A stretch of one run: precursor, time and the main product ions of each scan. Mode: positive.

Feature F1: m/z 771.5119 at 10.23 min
• 241.101 100
• 184.067 47
• 553.387 14
• 239.147 14
• 554.396 12
• 242.101 12
• 385.274 9
• 238.159 8
• 242.164 8
• 313.182 8
• 629.564 8
• 371.097 8
• 242.275 8
• 170.050 7
• 164.003 7
• 242.142 7
• 630.585 7
• 311.296 7
• 145.995 7
• 197.219 6
• 724.989 6
• 185.074 6
• 478.969 6
• 573.397 6
• 235.229 6
• 434.926 6
• 497.427 6
• 532.396 6
• 701.389 6
• 131.103 6
• 243.109 6
• 244.118 6
• 769.586 6
• 265.202 6
• 521.949 6
• 628.534 6

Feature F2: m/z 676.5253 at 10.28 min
• 146.112 100
• 147.084 42
• 144.169 29
• 150.122 19
• 148.105 17
• 263.204 15
• 307.081 14
• 148.091 14
• 240.002 14
• 676.523 14
• 365.267 13
• 635.347 13
• 171.009 13
• 148.095 12
• 593.354 12
• 673.318 12
• 673.540 12
• 241.208 11
• 419.152 11
• 147.108 11
• 313.270 10
• 345.211 10
• 502.325 10
• 365.127 9
• 450.963 9
• 326.969 8
• 340.089 8
• 146.060 8
• 425.124 7
• 146.171 6
• 426.150 5
• 148.051 5
• 316.191 4
• 357.928 3
• 146.188 2

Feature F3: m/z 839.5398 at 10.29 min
• 309.126 100
• 297.097 28
• 147.096 25
• 554.387 24
• 310.131 21
• 210.157 17
• 251.163 17
• 311.155 17
• 279.082 16
• 410.233 16
• 427.240 15
• 553.394 15
• 298.095 15
• 532.502 14
• 291.083 14
• 836.563 14
• 184.071 14
• 337.087 14
• 354.159 14
• 280.086 13
• 359.058 13
• 334.124 12
• 340.096 12
• 199.897 12
• 304.989 12
• 640.890 12
• 299.162 11
• 307.119 11
• 556.230 11
• 299.097 11
• 336.138 11
• 651.486 11
• 345.226 10
• 409.219 10
• 677.501 10
• 310.230 9

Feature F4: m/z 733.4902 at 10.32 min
• 184.068 100
• 733.484 84
• 185.073 16
• 297.094 15
• 239.087 14
• 730.569 14
• 731.526 13
• 355.058 13
• 279.085 12
• 195.099 12
• 352.345 12
• 591.536 12
• 166.183 11
• 286.973 11
• 201.038 11
• 287.010 11
• 412.167 11
• 617.408 11
• 418.989 11
• 205.099 10
• 294.128 10
• 196.014 10
• 185.093 10
• 217.131 10
• 204.094 10
• 361.017 10
• 673.465 10
• 298.096 10
• 464.155 10
• 564.542 10
• 614.932 10
• 299.054 9
• 489.450 9
• 261.248 9
• 610.535 9
• 730.518 9

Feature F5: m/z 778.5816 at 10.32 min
• 389.304 100
• 361.269 97
• 387.287 94
• 637.556 94
• 184.071 87
• 175.145 57
• 722.474 54
• 419.318 52
• 146.978 47
• 246.062 44
• 639.559 41
• 446.937 40
• 575.512 40
• 249.146 38
• 721.475 36
• 775.530 36
• 176.995 35
• 597.473 35
• 359.276 34
• 775.609 34
• 393.296 34
• 391.279 33
• 126.131 33
• 299.059 33
• 623.512 33
• 345.975 32
• 121.096 31
• 778.573 31
• 123.112 31
• 328.961 31
• 362.276 31
• 244.261 30
• 315.240 30
• 252.217 30
• 254.243 30
• 377.173 30

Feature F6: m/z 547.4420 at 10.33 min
• 209.046 100
• 193.046 60
• 120.991 40
• 295.156 40
• 293.139 39
• 294.143 35
• 193.016 33
• 210.045 31
• 461.330 27
• 171.131 23
• 171.113 22
• 211.059 21
• 545.364 21
• 53.009 21
• 194.050 21
• 102.982 20
• 296.220 20
• 151.146 20
• 400.704 19
• 516.776 19
• 186.030 19
• 280.252 19
• 313.180 19
• 419.176 19
• 295.126 18
• 116.048 17
• 175.158 16
• 401.015 16
• 72.062 16
• 104.991 16
• 545.441 16
• 212.057 15
• 278.138 15
• 442.544 15
• 462.325 15
• 529.421 15

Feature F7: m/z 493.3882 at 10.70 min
• 381.256 100
• 380.837 41
• 163.140 38
• 224.135 38
• 269.160 36
• 383.264 36
• 151.036 35
• 274.220 35
• 474.392 35
• 337.844 34
• 223.120 32
• 269.134 32
• 335.176 31
• 141.080 30
• 475.012 30
• 379.325 30
• 436.867 30
• 393.750 29
• 185.142 28
• 382.256 27
• 440.805 26
• 138.999 25
• 382.859 25
• 359.986 24
• 365.675 24
• 366.386 24
• 252.107 22
• 394.911 22
• 200.057 21
• 384.242 21
• 410.796 21
• 270.909 19
• 490.358 17
• 384.882 16
• 399.781 16
• 364.785 15

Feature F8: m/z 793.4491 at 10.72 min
• 355.066 100
• 184.066 70
• 461.324 59
• 371.101 54
• 223.060 52
• 593.332 49
• 356.068 40
• 373.101 33
• 297.083 28
• 462.331 28
• 299.059 25
• 611.365 23
• 357.062 23
• 224.057 20
• 372.104 20
• 610.369 19
• 790.597 19
• 225.042 18
• 430.087 18
• 445.113 18
• 400.987 17
• 184.093 16
• 300.063 16
• 595.345 16
• 282.050 15
• 537.327 15
• 594.330 15
• 445.124 14
• 298.088 14
• 355.351 14
• 412.277 14
• 536.970 14
• 302.060 14
• 361.191 14
• 283.040 13
• 310.276 13

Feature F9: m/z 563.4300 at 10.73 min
• 563.428 100
• 561.404 60
• 313.174 55
• 175.105 41
• 451.306 41
• 303.220 40
• 560.496 40
• 282.279 39
• 299.298 38
• 478.973 38
• 327.333 37
• 172.109 36
• 267.130 36
• 561.357 34
• 209.039 34
• 295.164 34
• 351.170 34
• 241.190 28
• 475.393 28
• 111.108 28
• 293.137 28
• 269.134 27
• 449.279 27
• 309.341 26
• 346.984 26
• 171.051 26
• 342.994 26
• 520.791 26
• 397.140 25
• 134.087 24
• 482.280 24
• 547.454 24
• 548.434 24
• 310.304 23
• 337.149 22
• 461.327 22

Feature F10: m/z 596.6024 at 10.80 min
• 596.596 100
• 312.327 75
• 267.086 50
• 311.287 50
• 281.103 40
• 196.972 35
• 178.999 32
• 435.270 32
• 180.974 30
• 212.997 30
• 351.188 27
• 236.234 27
• 373.092 25
• 345.973 25
• 301.094 24
• 163.051 23
• 164.980 23
• 593.353 23
• 510.616 22
• 149.040 22
• 195.001 22
• 297.094 22
• 593.508 22
• 317.086 22
• 103.067 21
• 355.073 21
• 402.969 21
• 279.084 21
• 374.076 21
• 328.038 20
• 594.405 20
• 249.069 20
• 334.192 20
• 594.500 19
• 265.075 19
• 443.293 19

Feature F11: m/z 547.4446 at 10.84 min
• 193.049 100
• 209.045 97
• 462.328 58
• 210.041 47
• 293.134 45
• 277.144 41
• 465.339 37
• 317.062 28
• 509.502 24
• 194.049 23
• 213.057 23
• 194.999 22
• 211.056 22
• 348.921 22
• 461.330 22
• 261.148 21
• 303.268 21
• 315.155 21
• 473.295 21
• 150.101 20
• 175.044 20
• 545.336 20
• 463.371 20
• 173.094 19
• 284.827 19
• 295.154 19
• 147.113 19
• 509.241 19
• 481.262 19
• 115.958 18
• 66.021 18
• 295.984 18
• 296.155 18
• 309.130 18
• 185.965 17
• 472.309 17

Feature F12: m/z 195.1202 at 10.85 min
• 181.072 100
• 150.121 86
• 180.079 69
• 135.097 68
• 94.068 67
• 136.108 66
• 140.139 64
• 166.153 61
• 138.088 59
• 100.953 57
• 178.058 57
• 168.076 56
• 70.889 55
• 182.079 55
• 97.071 54
• 183.095 54
• 149.054 52
• 47.005 49
• 123.097 49
• 138.120 47
• 170.068 47
• 109.075 46
• 118.046 46
• 167.072 45
• 122.097 43
• 154.068 43
• 141.066 41
• 121.092 40
• 96.072 12

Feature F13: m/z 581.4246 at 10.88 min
• 313.178 100
• 341.211 94
• 314.184 42
• 342.213 32
• 345.151 24
• 120.989 20
• 343.193 17
• 311.290 16
• 352.260 12
• 312.174 11
• 81.981 11
• 164.921 10
• 579.849 10
• 281.162 9
• 263.165 9
• 265.179 9
• 294.204 9
• 262.007 9
• 340.198 9
• 343.218 9
• 446.971 9
• 448.929 9
• 275.005 9
• 311.177 9
• 315.177 9
• 505.545 9
• 113.095 9
• 292.223 9
• 412.172 9
• 114.982 8
• 266.188 8
• 300.782 8
• 463.248 8
• 464.778 8
• 247.162 8
• 146.135 8

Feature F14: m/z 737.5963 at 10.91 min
• 253.066 100
• 181.044 36
• 271.078 18
• 163.073 13
• 522.947 12
• 207.062 11
• 209.080 11
• 309.129 11
• 374.981 10
• 211.816 10
• 391.257 9
• 254.069 9
• 135.072 9
• 409.264 8
• 195.168 8
• 392.271 8
• 512.038 8
• 320.146 8
• 447.963 8
• 462.942 8
• 510.333 8
• 245.226 8
• 418.305 8
• 449.422 8
• 491.309 8
• 127.868 8
• 215.142 8
• 463.980 8
• 157.098 7
• 479.963 7
• 191.065 7
• 251.138 7
• 478.330 7
• 508.953 7
• 117.082 7
• 208.059 7

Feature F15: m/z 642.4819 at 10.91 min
• 601.489 100
• 391.302 88
• 389.286 77
• 392.311 55
• 640.626 55
• 407.303 54
• 603.490 54
• 177.106 49
• 390.291 49
• 602.477 45
• 122.007 41
• 281.102 40
• 599.253 40
• 575.427 39
• 539.420 38
• 642.479 37
• 373.313 34
• 389.961 34
• 408.295 34
• 267.088 32
• 450.372 32
• 373.290 31
• 221.139 31
• 640.825 31
• 208.077 30
• 199.062 28
• 201.134 28
• 411.251 28
• 190.118 27
• 314.188 27
• 149.047 27
• 163.143 27
• 282.291 27
• 461.335 27
• 374.130 26
• 393.165 26

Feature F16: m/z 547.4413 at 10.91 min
• 209.043 100
• 461.332 62
• 293.139 59
• 193.048 54
• 547.440 51
• 545.362 50
• 211.058 46
• 277.143 46
• 194.049 33
• 360.190 22
• 447.350 22
• 278.148 21
• 249.074 21
• 169.076 20
• 210.042 20
• 167.142 19
• 295.146 18
• 195.018 18
• 464.996 17
• 529.440 17
• 129.879 17
• 284.162 16
• 197.989 16
• 460.840 16
• 462.331 16
• 501.335 16
• 463.350 16
• 527.459 16
• 161.053 15
• 165.088 15
• 383.373 15
• 294.139 15
• 352.898 15
• 511.687 15
• 272.194 15
• 273.160 15

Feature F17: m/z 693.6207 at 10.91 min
• 693.613 100
• 184.067 91
• 691.440 55
• 439.315 41
• 446.963 40
• 690.523 37
• 404.995 36
• 209.106 34
• 356.018 34
• 151.075 32
• 403.957 32
• 435.371 31
• 238.958 31
• 341.014 30
• 475.000 30
• 113.057 29
• 179.108 29
• 266.136 29
• 343.259 29
• 218.146 29
• 269.241 29
• 313.293 28
• 407.299 28
• 146.118 28
• 271.027 27
• 479.954 27
• 229.136 27
• 389.372 26
• 675.599 26
• 140.078 25
• 175.124 25
• 591.504 25
• 268.155 25
• 136.112 24
• 86.084 24
• 429.096 24

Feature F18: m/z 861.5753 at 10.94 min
• 861.568 100
• 859.630 64
• 311.106 41
• 371.099 39
• 297.075 35
• 385.190 35
• 123.090 35
• 355.063 33
• 497.308 32
• 223.063 31
• 609.370 31
• 461.326 30
• 482.240 29
• 858.631 28
• 266.178 27
• 217.098 27
• 348.720 24
• 232.164 24
• 367.174 23
• 122.089 23
• 253.075 23
• 380.258 23
• 107.079 21
• 217.796 21
• 177.106 21
• 477.064 20
• 244.162 20
• 307.080 20
• 336.148 20
• 537.314 20
• 108.071 19
• 325.097 19
• 568.980 19
• 595.948 19
• 294.179 19
• 859.073 19

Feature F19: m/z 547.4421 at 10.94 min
• 293.138 100
• 209.041 96
• 193.048 59
• 277.142 45
• 211.054 40
• 461.326 39
• 194.047 29
• 303.295 25
• 266.304 23
• 445.315 23
• 158.090 22
• 353.040 22
• 169.879 21
• 299.073 21
• 284.061 21
• 501.383 21
• 193.994 20
• 295.160 19
• 297.142 19
• 463.354 19
• 544.398 19
• 545.463 19
• 138.024 18
• 224.104 18
• 278.137 18
• 446.357 18
• 169.154 17
• 294.134 17
• 544.361 17
• 422.069 17
• 150.018 17
• 206.979 17
• 208.953 17
• 544.185 17
• 210.043 16
• 461.429 16

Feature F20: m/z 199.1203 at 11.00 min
• 184.097 100
• 169.071 76
• 185.112 74
• 140.044 58
• 155.057 50
• 158.090 48
• 182.089 37
• 197.169 34
• 142.050 33
• 138.907 32
• 184.127 30
• 171.102 30
• 104.049 28
• 170.081 27
• 195.087 27
• 168.076 27
• 105.036 26
• 166.073 26
• 171.074 26
• 181.065 25
• 183.091 24
• 105.062 23
• 144.083 23
• 145.068 23
• 156.080 23
• 167.052 23
• 100.070 22
• 186.112 21
• 128.041 21
• 168.177 20
• 157.075 20
• 160.102 19
• 130.055 18
• 196.181 15
• 145.107 7
• 159.129 5

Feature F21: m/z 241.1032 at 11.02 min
• 211.116 100
• 223.116 77
• 184.094 59
• 128.917 50
• 111.037 47
• 168.069 45
• 212.062 45
• 172.107 42
• 167.069 37
• 183.079 37
• 224.127 37
• 108.073 36
• 183.090 36
• 210.123 36
• 212.127 35
• 222.118 35
• 164.031 35
• 195.084 35
• 201.063 35
• 209.104 35
• 170.074 34
• 239.153 33
• 116.963 32
• 196.106 32
• 197.100 32
• 198.131 32
• 114.949 31
• 117.968 31
• 213.133 31
• 132.964 30
• 201.136 30
• 239.028 27
• 224.096 27
• 192.059 24
• 214.066 24
• 225.029 24

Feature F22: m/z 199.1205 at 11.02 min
• 169.071 100
• 168.074 71
• 185.108 53
• 183.088 42
• 155.059 29
• 145.188 29
• 199.117 29
• 196.106 29
• 182.099 28
• 83.074 27
• 97.928 26
• 157.091 26
• 131.060 25
• 184.112 25
• 115.875 24
• 170.079 24
• 172.106 24
• 186.115 24
• 115.050 24
• 103.049 23
• 129.066 23
• 141.071 22
• 181.074 21
• 184.095 21
• 173.097 20
• 130.058 20
• 182.076 20
• 184.101 20
• 137.084 19
• 141.139 19
• 195.090 19
• 171.083 19
• 158.092 19
• 183.057 19
• 142.048 18
• 144.076 18

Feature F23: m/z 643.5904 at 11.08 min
• 643.585 100
• 601.486 100
• 391.305 74
• 392.298 66
• 264.265 60
• 602.486 44
• 603.483 38
• 641.478 38
• 212.996 37
• 137.002 33
• 177.109 32
• 262.248 31
• 121.007 29
• 155.030 29
• 267.081 29
• 356.368 29
• 108.863 28
• 159.135 28
• 371.656 28
• 252.969 27
• 280.266 27
• 389.294 27
• 172.119 26
• 312.290 26
• 175.052 26
• 196.971 26
• 139.018 25
• 605.477 25
• 130.151 25
• 138.006 25
• 197.013 25
• 253.074 24
• 570.642 24
• 604.494 24
• 267.159 24
• 641.162 24

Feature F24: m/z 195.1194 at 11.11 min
• 150.122 100
• 122.090 68
• 79.941 46
• 176.089 40
• 178.057 39
• 151.046 36
• 167.067 36
• 193.073 36
• 138.122 36
• 146.089 36
• 177.056 36
• 121.083 34
• 108.082 33
• 137.115 33
• 151.126 33
• 193.136 33
• 181.081 30
• 116.094 29
• 134.077 27
• 149.079 26
• 182.086 26
• 135.093 25
• 103.033 24
• 122.909 24
• 166.042 24
• 145.057 21
• 185.066 18
• 134.996 13

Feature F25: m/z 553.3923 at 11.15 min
• 313.177 100
• 550.633 60
• 551.632 19
• 299.062 18
• 123.079 16
• 254.110 16
• 133.084 15
• 550.813 15
• 210.986 15
• 223.058 15
• 174.989 14
• 263.126 13
• 312.170 13
• 356.055 13
• 373.099 13
• 211.038 13
• 261.206 13
• 406.214 13
• 196.987 12
• 119.954 12
• 551.677 12
• 314.175 11
• 212.039 11
• 385.330 11
• 117.953 11
• 284.286 11
• 355.059 10
• 460.459 10
• 536.517 10
• 296.134 10
• 534.965 10
• 551.491 9
• 193.928 9
• 236.127 9
• 297.073 9
• 493.556 9

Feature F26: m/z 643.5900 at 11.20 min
• 264.266 100
• 391.303 52
• 602.481 47
• 641.478 46
• 137.004 39
• 249.074 37
• 601.484 30
• 408.291 29
• 603.502 22
• 643.585 19
• 180.982 18
• 450.359 18
• 640.623 18
• 189.183 18
• 641.686 18
• 154.998 17
• 356.354 16
• 188.107 16
• 471.349 16
• 323.281 16
• 393.313 15
• 406.399 15
• 392.313 15
• 297.108 14
• 325.215 14
• 354.196 14
• 371.104 14
• 484.375 14
• 551.337 14
• 292.258 14
• 410.783 14
• 263.101 14
• 312.294 14
• 625.590 14
• 164.985 13
• 263.248 13

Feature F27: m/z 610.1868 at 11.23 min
• 355.067 100
• 239.090 40
• 356.067 33
• 415.036 32
• 299.066 27
• 281.047 26
• 357.068 26
• 285.003 24
• 149.038 21
• 358.067 19
• 221.077 17
• 418.989 17
• 282.053 16
• 223.082 15
• 400.988 15
• 147.060 14
• 295.204 14
• 134.827 13
• 491.044 13
• 420.016 13
• 326.961 13
• 267.999 12
• 271.038 12
• 167.053 12
• 243.187 12
• 97.095 11
• 205.046 11
• 313.270 11
• 371.096 11
• 607.353 11
• 158.085 11
• 161.129 11
• 373.077 11
• 205.103 11
• 344.886 11
• 373.111 11

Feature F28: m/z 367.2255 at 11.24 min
• 267.166 100
• 267.032 32
• 237.217 28
• 365.244 27
• 97.016 26
• 333.280 26
• 213.002 25
• 122.090 25
• 214.226 24
• 283.031 24
• 244.184 24
• 365.126 23
• 279.164 22
• 324.331 22
• 264.021 20
• 347.180 20
• 166.055 19
• 279.300 18
• 243.091 17
• 269.963 17
• 364.313 17
• 262.213 16
• 99.057 15
• 365.164 11
• 225.895 8
• 305.190 8
• 349.751 8
• 347.266 7

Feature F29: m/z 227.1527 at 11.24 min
• 210.112 100
• 169.074 98
• 225.132 88
• 185.103 85
• 183.091 57
• 100.945 56
• 78.033 53
• 168.066 53
• 225.050 53
• 79.035 52
• 199.122 48
• 126.856 47
• 196.103 47
• 128.057 46
• 184.095 46
• 198.112 44
• 186.096 42
• 171.082 41
• 211.106 41
• 158.095 40
• 200.130 40
• 212.130 40
• 95.078 40
• 209.105 39
• 95.910 38
• 214.127 38
• 98.952 37
• 173.115 36
• 213.141 36
• 156.063 34
• 197.106 34
• 211.125 34
• 170.082 33
• 126.961 32
• 55.930 28
• 138.172 22

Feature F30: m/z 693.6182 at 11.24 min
• 693.612 100
• 690.497 83
• 691.516 59
• 184.070 56
• 311.283 44
• 251.169 31
• 237.171 29
• 204.121 29
• 691.476 29
• 253.153 28
• 674.630 28
• 368.296 28
• 133.079 28
• 405.814 27
• 161.078 26
• 176.004 26
• 447.981 26
• 156.082 25
• 423.300 24
• 212.196 23
• 219.120 23
• 239.204 23
• 666.932 22
• 256.246 22
• 464.983 22
• 528.259 22
• 351.050 22
• 417.041 22
• 236.131 21
• 254.157 21
• 349.349 21
• 517.491 21
• 577.339 21
• 116.031 20
• 406.299 20
• 461.326 20

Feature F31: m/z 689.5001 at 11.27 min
• 689.494 100
• 184.068 24
• 283.258 20
• 269.243 19
• 686.493 18
• 521.363 17
• 386.930 16
• 255.237 16
• 687.558 15
• 101.051 15
• 188.101 14
• 133.079 14
• 177.162 13
• 197.071 13
• 373.234 13
• 607.613 13
• 142.055 13
• 297.276 13
• 670.353 13
• 111.110 13
• 263.094 13
• 438.081 13
• 686.406 12
• 125.125 12
• 138.968 12
• 224.054 12
• 297.137 12
• 157.113 12
• 299.011 12
• 306.203 12
• 239.050 12
• 520.950 12
• 671.599 12
• 685.640 12
• 223.054 11
• 311.300 11

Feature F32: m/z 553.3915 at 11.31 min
• 313.176 100
• 551.634 66
• 269.303 63
• 268.297 51
• 314.181 43
• 315.208 38
• 173.083 37
• 549.675 37
• 281.062 36
• 58.935 34
• 550.630 34
• 115.958 34
• 299.063 33
• 448.945 33
• 285.293 32
• 245.136 32
• 369.041 32
• 553.389 31
• 283.247 30
• 284.293 30
• 133.084 29
• 205.100 28
• 551.435 28
• 374.068 27
• 551.500 27
• 152.148 27
• 229.160 27
• 266.990 27
• 298.295 27
• 348.234 27
• 355.057 27
• 521.444 26
• 356.078 25
• 195.046 24
• 329.221 24
• 534.560 24

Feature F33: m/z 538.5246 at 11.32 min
• 264.265 100
• 282.275 52
• 283.026 27
• 252.261 26
• 536.578 23
• 265.269 22
• 502.498 21
• 274.264 15
• 283.267 15
• 125.880 14
• 149.040 14
• 149.122 14
• 179.002 13
• 252.233 13
• 199.023 13
• 521.958 13
• 366.801 12
• 299.210 12
• 253.260 12
• 264.159 12
• 525.126 11
• 281.052 11
• 299.063 10
• 300.054 10
• 506.690 10
• 196.123 10
• 295.679 10
• 521.508 10
• 133.054 9
• 193.070 9
• 266.993 9
• 400.843 9
• 536.466 9
• 303.039 8
• 170.816 8
• 212.074 8

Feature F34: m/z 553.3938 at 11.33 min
• 313.177 100
• 550.623 50
• 551.626 50
• 204.167 30
• 133.081 27
• 163.150 27
• 115.956 27
• 475.305 27
• 213.054 24
• 166.946 24
• 200.158 23
• 551.295 23
• 355.061 22
• 215.036 21
• 371.096 21
• 263.199 20
• 314.177 19
• 553.394 19
• 151.934 19
• 223.063 19
• 284.293 19
• 297.087 19
• 459.405 19
• 247.979 18
• 418.997 18
• 314.269 18
• 481.493 18
• 197.172 18
• 466.339 18
• 137.131 17
• 199.020 17
• 536.425 17
• 534.565 16
• 545.959 16
• 356.059 16
• 551.341 16

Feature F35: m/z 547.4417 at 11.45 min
• 209.045 100
• 193.048 53
• 293.136 44
• 211.054 27
• 194.052 20
• 125.970 18
• 461.321 18
• 84.075 18
• 295.169 18
• 362.777 16
• 294.146 15
• 463.359 15
• 227.057 14
• 230.032 14
• 279.141 14
• 44.908 14
• 544.204 14
• 92.971 13
• 311.145 13
• 440.713 13
• 166.944 12
• 226.039 12
• 309.124 12
• 297.149 11
• 173.105 11
• 295.146 11
• 544.385 11
• 264.270 10
• 547.434 9
• 295.156 9
• 464.331 9
• 545.365 9
• 135.116 9
• 489.432 9
• 214.987 8
• 462.342 8

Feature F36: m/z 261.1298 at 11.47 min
• 175.059 100
• 147.064 58
• 248.126 49
• 146.881 38
• 177.061 33
• 246.093 32
• 247.112 32
• 245.119 31
• 178.066 31
• 188.067 30
• 218.152 30
• 234.108 30
• 246.101 30
• 176.063 30
• 219.105 28
• 101.059 27
• 174.090 26
• 168.076 23
• 233.174 22
• 144.045 14
• 219.079 10
• 241.088 9

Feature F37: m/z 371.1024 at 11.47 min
• 368.422 100
• 285.007 46
• 109.102 31
• 369.427 31
• 233.035 30
• 267.001 28
• 300.062 27
• 339.227 27
• 287.044 26
• 148.067 25
• 188.885 25
• 91.986 25
• 324.319 23
• 267.992 23
• 149.001 22
• 173.029 21
• 268.974 21
• 283.263 20
• 369.248 20
• 325.323 20
• 336.130 19
• 212.100 17
• 364.074 17
• 159.105 16
• 177.114 16
• 296.840 16
• 296.186 16
• 359.374 16
• 325.165 15
• 299.066 15
• 282.277 14
• 365.937 14
• 352.050 11
• 283.184 8
• 160.072 3

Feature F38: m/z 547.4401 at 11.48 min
• 209.042 100
• 193.047 31
• 461.333 30
• 294.147 30
• 293.140 26
• 547.432 24
• 463.345 23
• 278.136 21
• 296.148 17
• 210.049 16
• 277.153 16
• 212.059 15
• 279.084 15
• 175.949 15
• 295.167 14
• 305.740 14
• 321.092 14
• 211.058 13
• 227.054 13
• 458.446 13
• 193.012 12
• 247.184 12
• 462.331 12
• 194.052 12
• 241.119 12
• 279.141 12
• 545.374 12
• 295.139 12
• 446.340 11
• 281.239 11
• 193.075 10
• 219.202 10
• 272.759 10
• 445.332 10
• 195.049 10
• 489.419 10

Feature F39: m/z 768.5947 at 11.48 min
• 184.068 100
• 297.092 92
• 279.083 50
• 336.140 41
• 261.074 34
• 554.399 34
• 337.193 31
• 322.121 30
• 353.148 29
• 359.024 26
• 555.400 24
• 431.419 23
• 450.110 23
• 173.094 22
• 315.070 22
• 280.093 22
• 353.178 22
• 613.567 22
• 711.473 21
• 350.185 21
• 487.972 21
• 745.086 21
• 221.112 20
• 115.103 20
• 347.314 20
• 481.341 20
• 511.259 20
• 159.127 20
• 607.495 20
• 52.972 19
• 389.307 19
• 141.158 19
• 208.100 19
• 355.219 19
• 766.554 19
• 232.212 18

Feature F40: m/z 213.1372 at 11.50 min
• 195.087 100
• 169.074 65
• 183.088 61
• 196.094 57
• 211.118 53
• 117.062 50
• 186.120 45
• 199.119 44
• 158.086 43
• 186.082 43
• 185.097 34
• 184.095 26
• 200.124 26
• 156.067 26
• 155.053 24
• 187.120 24
• 129.043 23
• 145.059 23
• 197.133 23
• 146.091 23
• 185.123 23
• 170.079 22
• 198.103 21
• 73.928 21
• 154.058 20
• 161.113 20
• 116.010 20
• 140.044 20
• 182.091 19
• 197.099 19
• 144.076 18
• 171.087 18
• 159.092 17
• 194.088 17
• 166.058 17
• 167.067 14

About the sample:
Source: Homo sapiens
Instrument: maXis
Study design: Longitudinal sputum samples from cystic fibrosis patients were analysed by LC-MS/MS to see how pulmonary exacerbations change the sputum metabolome. Samples come from several patients across clinical states (exacerbation, treatment, post-treatment, stable).
Preparation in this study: Sputum extracted sequentially with ethyl acetate then methanol, dried, redissolved in methanol; Bruker maXis qTOF, water/acetonitrile gradient with 0.1% formic acid, positive mode data-dependent MS/MS.
Material: sputum
Extract: ethyl acetate then methanol
Clinical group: cystic fibrosis
Dataset: Old Sputum Longitudinal
Tags: CF sputum
Repository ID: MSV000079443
